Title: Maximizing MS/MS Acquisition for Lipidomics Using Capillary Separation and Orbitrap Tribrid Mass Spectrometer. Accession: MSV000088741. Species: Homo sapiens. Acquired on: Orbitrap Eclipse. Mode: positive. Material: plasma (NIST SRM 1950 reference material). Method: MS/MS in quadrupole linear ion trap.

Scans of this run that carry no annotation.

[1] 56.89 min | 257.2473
M/Z Abundance
54.9450 35
56.9660 65
58.0510 50
80.9470 33
95.0220 45
99.0061 44
109.1170 32
111.0361 97
122.9690 59
128.9960 54
147.1030 38
157.1651 37
175.1570 81
177.0410 42
185.1490 41
217.0820 100
217.9600 32
241.2270 74

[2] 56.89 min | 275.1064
M/Z Abundance
56.9470 35
81.0561 29
83.0630 13
95.0811 19
105.0121 62
123.0780 12
128.9571 13
135.0740 13
162.9690 15
179.1071 14
197.0170 29
201.1511 11
216.7811 13
229.1500 16
230.8850 11
233.2710 11
257.2000 33
275.1070 100

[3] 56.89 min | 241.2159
M/Z Abundance
56.9421 78
68.9830 74
71.0410 41
83.0630 90
85.0160 91
91.1241 34
93.1010 34
95.0430 52
97.0860 64
104.9640 51
109.1170 79
111.0050 38
113.0580 40
157.0000 35
173.2020 32
185.0180 42
205.0301 39
223.1451 100

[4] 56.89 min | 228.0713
M/Z Abundance
54.9221 100
55.9491 38
57.0220 21
59.9561 30
70.9631 15
72.9890 10
83.0430 56
84.0780 51
84.9431 9
86.0561 11
87.9750 14
95.0071 12
104.9230 9
182.0340 11
200.0730 37
209.8411 15
210.1670 8
217.9390 15

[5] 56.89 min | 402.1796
M/Z Abundance
56.9170 64
71.0580 56
149.0690 57
222.0581 40
223.0101 50
223.9760 42
224.9020 59
226.0681 75
227.1330 100
228.0140 84
240.0260 35
241.1450 45
242.0100 36
296.1990 36
298.2350 72
300.0200 43
301.9290 39
316.0641 28

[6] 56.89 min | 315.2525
M/Z Abundance
54.8970 76
56.9180 77
70.9751 56
91.0360 71
91.9881 47
97.1091 57
102.0441 56
121.0560 67
139.1140 100
140.1061 63
148.9451 62
203.0900 65
204.0510 39
216.1151 60
227.0741 60
228.0261 60
256.1421 83
260.0050 62

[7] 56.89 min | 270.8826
M/Z Abundance
56.9721 39
68.9500 29
81.0671 45
83.0330 34
87.9221 23
95.0711 36
123.0511 26
130.0041 36
142.1311 38
155.0651 27
180.8630 26
198.8611 36
200.9470 25
211.0281 30
214.9561 32
229.0620 100
233.0120 26
253.0380 27

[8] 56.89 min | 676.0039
M/Z Abundance
355.9590 27
383.9810 50
398.8360 20
425.9370 82
440.6681 21
451.0520 29
451.8090 23
467.6890 39
468.0000 23
468.4380 21
480.8900 30
486.7720 36
509.0380 37
509.9310 58
510.9441 24
525.0570 100
552.0041 42
557.0361 41

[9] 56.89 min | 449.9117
M/Z Abundance
71.9920 18
73.0421 16
98.9390 100
175.1450 15
208.9901 58
210.9460 48
212.9640 15
284.9050 14
290.0670 16
320.0360 18
322.8850 42
337.3120 27
345.1200 18
351.6781 16
354.8970 33
355.2101 45
361.9701 26
431.4790 14

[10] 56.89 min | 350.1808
M/Z Abundance
57.0461 16
83.0000 19
99.0230 100
118.9620 17
143.0641 32
144.8211 19
146.9930 39
148.0860 97
148.9860 24
171.1140 40
202.1620 23
206.0191 17
207.1860 16
227.0980 23
230.0581 20
277.0600 16
294.1980 78
321.9361 17

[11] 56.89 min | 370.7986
M/Z Abundance
73.0871 58
74.9770 17
91.0580 65
92.0270 14
151.0621 14
167.0490 11
268.8151 14
270.9920 12
284.8841 16
285.9190 17
287.0251 100
300.9230 28
341.1410 16
355.0611 17
356.6711 24
357.0570 54
358.3980 14
358.8371 31

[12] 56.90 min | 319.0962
M/Z Abundance
88.8811 6
97.0540 9
98.9300 100
113.0900 16
114.0630 15
119.1011 9
121.0471 31
149.0660 6
167.8840 6
200.8410 7
208.8310 11
209.1391 6
219.1091 8
225.0080 16
235.1030 6
257.2500 6
259.0251 18
300.9890 19

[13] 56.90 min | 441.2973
M/Z Abundance
99.0090 100
352.0620 22
352.3661 17

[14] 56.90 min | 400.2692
M/Z Abundance
54.9961 43
57.9130 15
72.0200 16
83.9570 33
85.0661 18
87.9680 30
111.0531 42
128.9030 24
198.9990 57
199.9610 36
214.9561 20
256.9931 18
258.9170 100
266.8790 13
267.2041 13
300.0540 14
328.0131 25
382.2900 19

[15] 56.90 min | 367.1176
M/Z Abundance
58.9340 5
84.8710 14
197.0431 4
225.9191 41
243.9720 100
262.0650 7

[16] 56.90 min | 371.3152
M/Z Abundance
69.0781 10
72.9570 74
91.0670 53
93.0381 20
111.0340 11
112.1540 9
128.9810 12
129.9950 10
149.0680 15
150.9660 18
285.0410 28
285.7950 9
286.1190 17
286.9741 100
300.8100 11
355.0010 11
355.3640 12
357.0990 32

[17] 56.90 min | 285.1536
M/Z Abundance
54.9100 8
56.9660 12
88.0240 18
99.0780 30
117.0840 8
129.8831 9
131.9560 8
141.9851 30
143.1030 20
144.0470 29
159.9521 100
169.9770 9
178.0511 10
188.0050 16
215.9931 61
233.9480 13
243.9640 9
268.8530 14

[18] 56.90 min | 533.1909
M/Z Abundance
72.9770 15
91.0681 13
148.9910 21
167.0661 32
221.0400 59
222.0420 58
224.9081 62
225.9891 31
228.1410 13
239.1600 100
239.8580 18
240.1690 53
295.0850 17
298.9341 35
300.0530 25
370.1691 18
458.9891 15
502.1471 16

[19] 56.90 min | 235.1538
M/Z Abundance
56.9790 100
95.1190 5
101.1290 5
123.0760 8
179.0641 94
217.0560 5

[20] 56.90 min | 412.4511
M/Z Abundance
56.9310 100
59.0480 48
71.0720 47
97.0481 44
100.1261 50
110.0981 38
123.0891 48
133.0201 34
143.1360 47
171.1350 42
182.9261 61
201.9250 41
209.9711 74
328.1031 61
336.2690 46
356.9371 44
369.9051 48
377.1210 40

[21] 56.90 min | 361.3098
M/Z Abundance
86.0860 44
96.9220 23
99.0771 27
99.9951 21
110.8710 14
115.1520 16
128.8430 100
129.1551 56
162.9890 36
164.0681 24
175.0170 24
184.9800 39
189.1150 24
200.2450 15
212.2411 16
231.0760 15
333.0360 15
343.0350 28

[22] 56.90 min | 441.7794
M/Z Abundance
99.0260 100
100.0080 29
184.0800 17
192.9730 16
206.8541 15
228.2370 18
241.1201 26
284.1080 17
285.2070 42
325.2580 21
350.6871 17
352.9301 52
371.1850 19
371.7770 96
373.8360 16
385.9430 15
391.8071 26
439.7411 20

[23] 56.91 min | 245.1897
M/Z Abundance
54.9780 5
83.0561 4
84.0400 5
86.1031 10
132.8850 5
144.9830 60
158.9420 7
159.9921 4
160.9570 57
161.9730 5
162.9740 100
171.0000 7
179.0450 13
214.9300 10
217.0591 48
219.0031 19
221.9030 9
234.9091 5

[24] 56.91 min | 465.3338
M/Z Abundance
91.0950 9
93.0721 11
148.9750 11
150.8981 8
168.1081 14
197.0280 8
226.9820 14
250.7800 9
277.1511 9
328.2230 10
343.0500 14
343.9580 30
359.7950 25
360.2740 12
360.7321 33
361.1470 12
361.9641 100
432.0570 55

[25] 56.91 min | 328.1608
M/Z Abundance
56.9961 8
73.0310 12
90.9930 6
98.9030 20
175.0220 4
221.0661 59
225.0331 36
226.9400 5
233.9951 5
239.0160 100
239.8600 5
252.0510 5
309.9870 5

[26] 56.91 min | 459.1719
M/Z Abundance
73.0971 28
91.1070 29
148.9890 56
149.9420 34
167.0031 59
167.9160 29
221.1081 57
222.0300 40
225.0480 90
226.0280 61
226.9581 25
239.0330 74
240.0240 75
282.0641 17
296.0220 32
299.1170 62
300.0020 100
370.0890 22

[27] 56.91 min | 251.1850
M/Z Abundance
56.9770 43
58.9160 100
60.0410 33
98.9390 21
101.1030 22
117.9721 13
139.8871 12
149.1021 43
150.0160 33
153.8221 12
163.0681 25
192.1661 14
196.0470 61
198.1170 15
207.8430 20
224.1191 42
233.9251 16
235.0700 75

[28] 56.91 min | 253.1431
M/Z Abundance
57.0041 62
58.9271 13
71.0050 14
81.0870 21
83.0730 21
85.0540 16
95.0800 27
98.9461 100
105.0290 15
109.1031 18
123.1350 23
141.0620 61
147.0151 12
179.0220 25
197.1360 71
198.8440 23
199.1500 14
208.8311 13

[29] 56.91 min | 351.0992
M/Z Abundance
54.9230 6
58.9770 8
95.0321 6
101.0291 77
109.0970 13
170.8301 8
172.1700 8
177.1330 6
182.8871 6
200.1590 9
209.9350 6
228.0750 100
230.9900 10
253.1470 7
305.0850 6
309.0891 13
333.2940 7
351.0970 45

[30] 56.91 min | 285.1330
M/Z Abundance
56.9030 17
62.8980 14
71.0400 10
98.9960 23
116.9501 14
131.9610 10
141.9890 13
159.9801 100
161.0081 13
169.9431 24
171.9750 20
215.7491 19
216.0690 25
224.9990 11
233.8071 11
244.1480 11
268.9670 37
271.0370 13
